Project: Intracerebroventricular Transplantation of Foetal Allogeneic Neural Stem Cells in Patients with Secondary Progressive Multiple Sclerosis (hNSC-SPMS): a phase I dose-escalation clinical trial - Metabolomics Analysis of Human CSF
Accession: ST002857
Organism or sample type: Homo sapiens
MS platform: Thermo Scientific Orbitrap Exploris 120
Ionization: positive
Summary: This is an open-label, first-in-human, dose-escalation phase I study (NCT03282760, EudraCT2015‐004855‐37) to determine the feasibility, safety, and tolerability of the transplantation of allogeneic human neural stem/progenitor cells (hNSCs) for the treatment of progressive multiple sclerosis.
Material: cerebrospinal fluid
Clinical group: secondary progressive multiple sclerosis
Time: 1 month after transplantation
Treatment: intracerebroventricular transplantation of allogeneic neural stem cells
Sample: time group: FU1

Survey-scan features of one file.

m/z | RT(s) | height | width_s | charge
90.5070 | 27 | 3.7e5 | 2 | -
255.1955 | 27 | 5.4e4 | 32 | -
119.0857 | 27 | 4.9e5 | 25 | -
113.0295 | 27 | 7.6e4 | 6 | -
105.0164 | 27 | 5.2e4 | 8 | -
184.9855 | 27 | 3.6e5 | 5 | 1
145.9544 | 27 | 4.9e4 | 7 | -
143.9589 | 27 | 7.2e4 | 4 | -
215.1278 | 27 | 5.6e4 | 28 | -
596.1378 | 28 | 6.0e4 | 15 | -
448.2907 | 28 | 3.1e5 | 33 | -
88.0043 | 28 | 6.0e4 | 6 | -
78.5003 | 29 | 6.5e4 | 3 | -
138.0550 | 30 | 5.0e4 | 31 | -
140.0684 | 30 | 5.6e4 | 31 | -
225.1849 | 30 | 5.3e4 | 29 | -
123.0554 | 30 | 5.2e4 | 5 | -
90.5071 | 30 | 3.5e5 | 2 | -
119.0294 | 30 | 9.8e4 | 3 | -
143.9589 | 30 | 7.5e4 | 3 | -
78.5003 | 30 | 5.9e4 | 2 | -
241.8838 | 31 | 1.1e5 | 26 | -
292.3757 | 31 | 5.4e4 | 10 | -
225.2213 | 31 | 5.6e4 | 28 | -
125.0962 | 31 | 5.3e4 | 9 | -
98.0161 | 32 | 9.4e4 | 4 | -
303.8838 | 32 | 6.9e4 | 6 | -
97.9691 | 32 | 5.6e4 | 2 | -
143.9588 | 32 | 6.5e4 | 1 | -
119.0294 | 33 | 1.3e5 | 1 | -
90.5071 | 33 | 3.8e5 | 5 | -
111.5302 | 33 | 6.5e4 | 5 | -
223.0328 | 33 | 5.1e4 | 12 | -
184.9855 | 33 | 3.5e5 | 4 | -
159.9648 | 33 | 8.8e4 | 22 | -
78.5005 | 33 | 5.5e4 | 3 | -
353.2663 | 33 | 4.9e4 | 2 | -
109.5243 | 33 | 4.9e4 | 3 | -
115.9642 | 33 | 1.4e5 | 10 | -
119.0295 | 33 | 1.3e5 | 2 | -
171.1015 | 33 | 5.5e4 | 3 | -
149.9559 | 34 | 7.8e4 | 8 | -
161.9696 | 34 | 6.8e4 | 11 | -
99.5155 | 34 | 5.9e4 | 6 | -
259.0286 | 34 | 5.3e4 | 8 | -
244.8786 | 34 | 4.8e4 | 5 | -
215.1642 | 34 | 4.8e4 | 29 | -
143.9588 | 34 | 6.4e4 | 1 | -
112.5198 | 34 | 5.3e4 | 1 | -
87.5058 | 34 | 6.4e4 | 2 | -
125.5356 | 34 | 4.9e4 | 9 | -
68.9935 | 34 | 6.4e5 | 1 | -
71.5290 | 35 | 3.1e5 | 1 | -
146.4970 | 35 | 9.7e4 | 2 | -
102.0341 | 35 | 8.0e5 | 2 | -
271.9165 | 35 | 1.8e5 | 1 | -
80.5321 | 35 | 1.6e5 | 2 | -
253.9436 | 35 | 1.5e5 | 2 | -
92.5225 | 35 | 1.4e5 | 2 | -
262.9336 | 35 | 1.3e5 | 2 | -
284.0802 | 35 | 1.2e5 | 2 | -
120.9916 | 35 | 1.1e5 | 1 | -
129.0146 | 35 | 1.1e5 | 2 | -
221.6179 | 35 | 8.5e4 | 1 | -
250.9335 | 35 | 7.5e4 | 2 | -
82.0139 | 36 | 7.3e5 | 2 | -
273.9495 | 36 | 6.8e5 | 2 | -
167.0128 | 36 | 5.4e5 | 1 | -
296.9655 | 36 | 4.4e5 | 2 | -
97.5517 | 36 | 3.9e5 | 2 | -
143.9969 | 36 | 3.5e5 | 2 | -
184.9855 | 36 | 3.3e5 | 4 | -
82.0395 | 36 | 3.1e5 | 2 | -
239.9667 | 36 | 3.1e5 | 1 | -
97.0533 | 36 | 3.0e5 | 2 | -
280.0629 | 36 | 2.7e5 | 2 | 2
103.5426 | 36 | 2.5e5 | 2 | -
93.0389 | 36 | 2.4e5 | 2 | -
110.5417 | 36 | 2.3e5 | 2 | -
257.9772 | 36 | 1.9e5 | 1 | -
103.0506 | 36 | 1.8e5 | 2 | -
88.0233 | 36 | 1.7e5 | 3 | -
282.0310 | 36 | 1.7e5 | 2 | -
104.5417 | 36 | 1.7e5 | 2 | -
318.9083 | 36 | 1.6e5 | 2 | -
423.9551 | 36 | 1.2e5 | 2 | -
231.0350 | 36 | 1.2e5 | 1 | -
203.0067 | 36 | 1.1e5 | 2 | -
270.0311 | 36 | 1.1e5 | 2 | -
92.5406 | 36 | 1.1e5 | 2 | -
341.9245 | 36 | 1.1e5 | 2 | -
299.9650 | 36 | 9.8e4 | 2 | -
216.9507 | 36 | 9.5e4 | 2 | -
143.9943 | 36 | 9.5e4 | 2 | -
105.0424 | 36 | 9.1e4 | 2 | -
173.0296 | 36 | 9.0e4 | 1 | -
582.2076 | 36 | 8.6e4 | 36 | -
84.9598 | 36 | 8.5e4 | 2 | -
471.2079 | 36 | 8.4e4 | 2 | -
157.0020 | 36 | 8.4e4 | 1 | -
